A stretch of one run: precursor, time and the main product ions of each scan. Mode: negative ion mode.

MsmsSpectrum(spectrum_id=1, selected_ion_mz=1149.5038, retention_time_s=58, masses=np.array([78.921,80.918,83.044,194.018,533.265,535.266,613.189,614.192,615.178,1067.435]), heights=np.array([271,999,58,58,68,68,136,271,389,68]))

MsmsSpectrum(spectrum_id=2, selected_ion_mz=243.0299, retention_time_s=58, masses=np.array([78.918,79.960,80.914,94.977,96.959,119.972,122.975,124.011,138.972,183.002]), heights=np.array([879,204,999,153,584,102,582,102,204,204]))

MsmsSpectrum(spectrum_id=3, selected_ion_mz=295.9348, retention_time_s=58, masses=np.array([78.921,79.959,80.965,106.983,121.991,124.008,125.010,150.031,188.075,194.012]), heights=np.array([39,91,229,39,39,456,24,24,70,999]))

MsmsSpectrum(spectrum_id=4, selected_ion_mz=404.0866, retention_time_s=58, masses=np.array([78.919,80.917,122.980,124.008,162.840,180.824,194.010,226.050,258.015,270.012]), heights=np.array([266,999,177,266,177,177,354,177,177,177]))

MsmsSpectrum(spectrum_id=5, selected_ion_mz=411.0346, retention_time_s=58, masses=np.array([78.916,80.917,124.009,129.055,184.822,194.012]), heights=np.array([110,41,57,25,25,999]))

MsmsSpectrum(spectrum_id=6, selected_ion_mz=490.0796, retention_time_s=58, masses=np.array([78.917,80.918,91.060,96.959,119.981,122.975,124.006,194.012,295.039,490.087]), heights=np.array([289,231,116,116,116,231,116,939,999,289]))

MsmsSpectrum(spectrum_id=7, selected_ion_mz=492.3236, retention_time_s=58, masses=np.array([78.916,80.916,194.012,196.006,257.003,295.039,296.059,297.024,430.025,474.019]), heights=np.array([999,599,599,399,399,399,599,399,599,399]))

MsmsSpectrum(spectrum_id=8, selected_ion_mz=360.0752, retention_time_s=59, masses=np.array([78.918,79.960,80.965,96.958,124.011,142.980,172.068,176.055,194.020,333.180]), heights=np.array([332,332,498,999,498,332,332,332,332,498]))

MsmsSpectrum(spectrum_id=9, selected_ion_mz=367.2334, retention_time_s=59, masses=np.array([78.921,79.960,80.917,94.984,122.977,123.976,194.007,243.003,349.208,360.048]), heights=np.array([207,311,414,999,207,104,207,104,311,207]))

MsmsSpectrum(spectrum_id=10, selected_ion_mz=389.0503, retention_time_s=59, masses=np.array([80.916,124.006,194.014]), heights=np.array([61,85,999]))

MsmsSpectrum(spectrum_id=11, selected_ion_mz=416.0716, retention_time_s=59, masses=np.array([78.918,79.953,80.914,96.962,119.980,122.977,124.009,182.831,194.012,195.012]), heights=np.array([283,189,785,189,189,189,283,283,999,189]))

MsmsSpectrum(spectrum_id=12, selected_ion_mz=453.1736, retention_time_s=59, masses=np.array([78.919,79.962,80.914,119.974,122.974,163.050,179.043,194.020,236.018,258.029]), heights=np.array([363,121,999,604,121,121,121,242,121,121]))

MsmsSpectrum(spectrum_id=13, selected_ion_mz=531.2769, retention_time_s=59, masses=np.array([78.919,129.058,194.012,472.224,487.248]), heights=np.array([999,34,68,551,638]))

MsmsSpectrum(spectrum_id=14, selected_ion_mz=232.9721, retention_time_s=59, masses=np.array([78.921,79.955,80.918,82.957,91.055,104.916,109.012,125.013,129.052,143.052]), heights=np.array([282,282,999,94,94,188,94,188,188,188]))

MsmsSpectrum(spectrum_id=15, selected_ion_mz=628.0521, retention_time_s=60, masses=np.array([61.990,78.918,79.959,80.919,122.971,124.014,125.976,194.009,295.037,411.012]), heights=np.array([120,120,120,60,120,60,60,999,120,788]))

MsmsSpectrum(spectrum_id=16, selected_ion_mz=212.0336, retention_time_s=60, masses=np.array([64.969,79.959,80.967,94.984,106.985,121.992,122.975,124.008,152.004,194.018]), heights=np.array([143,450,143,191,239,96,143,999,143,564]))

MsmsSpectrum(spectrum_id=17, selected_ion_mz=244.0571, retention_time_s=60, masses=np.array([78.916,79.955,80.917,81.953,106.982,108.041,119.975,124.009,126.000,136.039]), heights=np.array([176,324,220,132,88,132,999,132,645,132]))

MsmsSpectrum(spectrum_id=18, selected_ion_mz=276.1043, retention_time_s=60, masses=np.array([42.000,79.959,80.965,86.022,106.980,118.033,124.008,168.102,194.016,218.015]), heights=np.array([115,287,115,77,154,77,999,292,115,115]))

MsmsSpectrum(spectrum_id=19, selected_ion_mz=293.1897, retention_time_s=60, masses=np.array([78.919,79.958,80.967,96.962,123.979,129.058,139.056,168.108,194.009,293.186]), heights=np.array([999,136,136,457,136,205,136,136,136,205]))

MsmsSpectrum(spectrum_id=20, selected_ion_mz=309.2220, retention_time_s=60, masses=np.array([59.014,78.921,79.957,80.914,86.024,96.961,119.978,122.974,194.011,197.114]), heights=np.array([96,480,192,999,96,192,192,192,192,192]))

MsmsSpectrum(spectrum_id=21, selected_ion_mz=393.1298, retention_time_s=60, masses=np.array([78.918,80.914,194.007,229.013]), heights=np.array([37,999,27,27]))

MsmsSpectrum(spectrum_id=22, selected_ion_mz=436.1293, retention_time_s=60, masses=np.array([61.991,78.917,80.916,119.972,122.982,123.978,129.061,162.842,194.009,196.006]), heights=np.array([88,999,739,44,132,44,44,176,88,44]))

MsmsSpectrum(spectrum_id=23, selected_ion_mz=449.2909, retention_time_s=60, masses=np.array([78.921,80.917,124.008,129.060,181.032,194.016,223.030,232.026,255.233,369.109]), heights=np.array([999,400,799,400,400,400,400,400,400,400]))

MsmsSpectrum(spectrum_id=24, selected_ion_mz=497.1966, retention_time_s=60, masses=np.array([78.918,80.917,119.977,190.021,192.011,194.016,259.236,303.232,304.234,449.265]), heights=np.array([196,635,196,196,196,490,196,294,999,490]))

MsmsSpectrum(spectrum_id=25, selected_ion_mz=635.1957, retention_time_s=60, masses=np.array([78.918,80.919,119.971,122.978,194.012,195.000,221.018,492.298,533.262,555.239]), heights=np.array([999,108,216,108,324,108,108,216,324,539]))

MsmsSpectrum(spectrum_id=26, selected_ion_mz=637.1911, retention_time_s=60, masses=np.array([78.923,80.918,119.974,129.056,194.011,195.016,489.257,533.258,535.276,555.229]), heights=np.array([187,999,94,187,187,94,281,375,187,468]))

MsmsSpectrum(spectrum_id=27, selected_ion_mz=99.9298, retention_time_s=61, masses=np.array([42.001,45.000,45.993,72.992]), heights=np.array([999,500,428,999]))

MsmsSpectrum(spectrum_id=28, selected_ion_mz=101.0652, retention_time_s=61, masses=np.array([40.007,41.001,41.998,43.022,57.991,68.961,84.953]), heights=np.array([428,500,999,428,500,428,500]))

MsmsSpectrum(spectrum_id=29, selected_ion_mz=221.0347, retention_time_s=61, masses=np.array([59.013,77.038,79.962,80.965,86.022,106.981,107.979,122.977,124.008,194.011]), heights=np.array([120,80,199,373,120,199,120,160,732,999]))

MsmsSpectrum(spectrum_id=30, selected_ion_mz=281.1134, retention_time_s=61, masses=np.array([41.999,79.960,106.978,129.053,151.042,172.078,173.071]), heights=np.array([999,27,27,388,27,27,27]))

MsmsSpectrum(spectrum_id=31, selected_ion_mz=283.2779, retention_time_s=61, masses=np.array([59.013,78.923,79.954,80.968,96.963,122.978,124.009,129.060,175.036,194.018]), heights=np.array([250,500,750,500,250,500,250,999,500,999]))

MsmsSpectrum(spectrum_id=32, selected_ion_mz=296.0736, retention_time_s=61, masses=np.array([79.955,80.962,106.981,124.009,125.006,150.021,161.057,188.067,194.009,226.056]), heights=np.array([294,438,96,999,71,71,88,358,889,88]))

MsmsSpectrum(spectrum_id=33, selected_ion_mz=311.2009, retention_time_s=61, masses=np.array([78.921,183.010,223.209,249.187,267.195,275.163,293.174]), heights=np.array([36,48,50,91,999,74,320]))

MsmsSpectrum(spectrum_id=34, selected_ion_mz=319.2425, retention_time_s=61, masses=np.array([79.958,122.980,124.009,163.149,194.011,195.016,249.192,267.200,293.174,311.171]), heights=np.array([228,228,285,342,821,285,285,999,285,815]))

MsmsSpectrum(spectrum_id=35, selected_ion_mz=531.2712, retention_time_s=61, masses=np.array([78.919,194.013,472.234,487.254]), heights=np.array([773,52,499,999]))

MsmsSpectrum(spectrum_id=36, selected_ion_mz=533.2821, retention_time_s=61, masses=np.array([474.242,489.263]), heights=np.array([395,999]))

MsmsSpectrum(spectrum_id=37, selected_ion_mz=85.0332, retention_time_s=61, masses=np.array([40.006,42.001,43.019,45.994]), heights=np.array([171,400,171,999]))

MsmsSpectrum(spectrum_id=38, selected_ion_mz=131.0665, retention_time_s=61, masses=np.array([55.019,64.006,67.021,68.997,76.972,83.058,83.932,85.072,100.935,115.923]), heights=np.array([428,428,500,428,428,500,500,428,999,428]))

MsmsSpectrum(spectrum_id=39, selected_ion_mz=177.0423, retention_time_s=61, masses=np.array([41.999,59.013,79.957,80.916,106.978,150.021]), heights=np.array([54,25,999,121,34,270]))

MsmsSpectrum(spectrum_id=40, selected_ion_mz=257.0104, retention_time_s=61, masses=np.array([59.015,72.998,78.919,79.959,80.922,81.957,96.961,106.982,124.009,242.056]), heights=np.array([43,43,43,85,43,43,999,43,493,43]))

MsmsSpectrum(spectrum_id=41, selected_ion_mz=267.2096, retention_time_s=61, masses=np.array([59.016,78.919,79.955,80.921,94.980,98.956,119.977,122.974,124.011,129.061]), heights=np.array([38,76,361,76,191,76,76,999,76,115]))

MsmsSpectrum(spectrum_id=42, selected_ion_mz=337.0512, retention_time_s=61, masses=np.array([59.016,78.918,79.957,80.964,96.961,119.975,125.039,194.013,210.987,319.227]), heights=np.array([69,103,103,103,668,999,172,522,586,172]))

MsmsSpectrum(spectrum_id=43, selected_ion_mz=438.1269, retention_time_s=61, masses=np.array([78.918,80.918,119.974,122.975,124.015,129.056,194.015,195.008,221.024,243.054]), heights=np.array([81,999,121,81,121,161,259,161,121,296]))

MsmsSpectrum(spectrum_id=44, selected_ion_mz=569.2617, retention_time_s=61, masses=np.array([80.916,119.978,122.972,129.058,194.009,195.018,461.237,474.248,489.260,533.262]), heights=np.array([33,33,132,33,211,33,66,99,425,999]))

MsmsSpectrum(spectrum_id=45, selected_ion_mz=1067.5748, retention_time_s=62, masses=np.array([533.259]), heights=np.array([999]))

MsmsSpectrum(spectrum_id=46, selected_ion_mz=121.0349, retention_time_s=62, masses=np.array([59.017,79.959,80.959,92.027,93.036]), heights=np.array([76,999,277,76,38]))

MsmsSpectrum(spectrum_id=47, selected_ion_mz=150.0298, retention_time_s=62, masses=np.array([41.999,47.998,48.991,49.996,63.966,65.994,79.956,80.966,93.032,121.029]), heights=np.array([999,32,97,32,32,32,398,97,32,32]))

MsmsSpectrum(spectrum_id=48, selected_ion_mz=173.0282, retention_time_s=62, masses=np.array([41.999,46.994,59.011,76.969,78.914,97.010,109.063,113.005,136.937,154.944]), heights=np.array([999,93,31,62,31,31,31,93,124,93]))

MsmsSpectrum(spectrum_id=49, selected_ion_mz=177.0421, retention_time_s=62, masses=np.array([41.999,79.956,80.964,106.980,150.023]), heights=np.array([77,999,158,23,278]))

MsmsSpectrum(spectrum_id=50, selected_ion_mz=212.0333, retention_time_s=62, masses=np.array([41.997,78.917,79.956,80.966,86.026,106.982,122.980,124.009,152.000,194.012]), heights=np.array([74,74,795,74,74,112,112,999,149,392]))

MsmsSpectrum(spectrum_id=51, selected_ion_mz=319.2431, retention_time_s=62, masses=np.array([59.014,79.955,80.962,122.974,124.008,127.075,155.068,163.149,194.016,195.018]), heights=np.array([78,284,78,188,999,105,170,131,105,105]))

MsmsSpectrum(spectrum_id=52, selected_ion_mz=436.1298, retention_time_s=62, masses=np.array([78.921,79.956,80.912,91.055,99.005,122.978,162.840,163.147,194.014,268.119]), heights=np.array([999,46,229,46,92,137,92,92,92,92]))

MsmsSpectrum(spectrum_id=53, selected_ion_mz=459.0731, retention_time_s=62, masses=np.array([79.956,80.914,99.007,119.971,122.974,129.051,194.010,242.038,267.199,311.190]), heights=np.array([313,209,579,209,209,209,999,751,313,522]))

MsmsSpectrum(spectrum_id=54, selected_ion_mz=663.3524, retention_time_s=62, masses=np.array([129.055,533.252]), heights=np.array([999,44]))

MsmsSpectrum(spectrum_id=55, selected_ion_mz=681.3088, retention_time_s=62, masses=np.array([46.996,99.010,124.969,129.056,147.012,194.010,489.266,533.255]), heights=np.array([48,825,24,229,999,24,24,36]))

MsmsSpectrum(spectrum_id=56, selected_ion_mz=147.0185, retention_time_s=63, masses=np.array([46.997]), heights=np.array([999]))

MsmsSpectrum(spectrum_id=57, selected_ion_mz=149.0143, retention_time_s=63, masses=np.array([46.997,48.992,99.010]), heights=np.array([177,999,36]))

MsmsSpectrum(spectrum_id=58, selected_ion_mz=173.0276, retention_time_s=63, masses=np.array([42.000,46.996,97.005,97.987,112.997,136.938,154.946]), heights=np.array([999,20,27,20,152,33,20]))

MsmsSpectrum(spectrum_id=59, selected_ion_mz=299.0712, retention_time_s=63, masses=np.array([46.997,71.014,79.955,96.961,99.008,119.978,129.058,147.014,167.145,194.008]), heights=np.array([86,86,86,129,999,86,515,216,129,129]))

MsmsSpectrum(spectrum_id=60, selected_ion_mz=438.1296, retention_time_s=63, masses=np.array([61.989,79.959,80.917,94.981,119.975,122.980,129.056,194.012,195.018,243.054]), heights=np.array([47,95,999,95,95,95,142,330,142,142]))

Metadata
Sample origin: Haliotis discus hannai
MS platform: ABI Sciex 5600 TripleTOF
Study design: Juvenile Pacific abalone were acclimated at 10 °C or 30 °C for 62 days, then exposed to acute 31 °C heat stress. Hepatopancreas metabolomes were compared before and after heat exposure to study metabolic adaptation to heat.
Material: hepatopancreas
Treatment: 31 °C acute heat for 3 hours
Method: negative ion mode, HILIC
Acclimation: 30 °C for 62 days
Sample: chromatography: HILIC; Acquity UPLC BEH Amide (100 x 2.1mm, 1.7µm)
Study: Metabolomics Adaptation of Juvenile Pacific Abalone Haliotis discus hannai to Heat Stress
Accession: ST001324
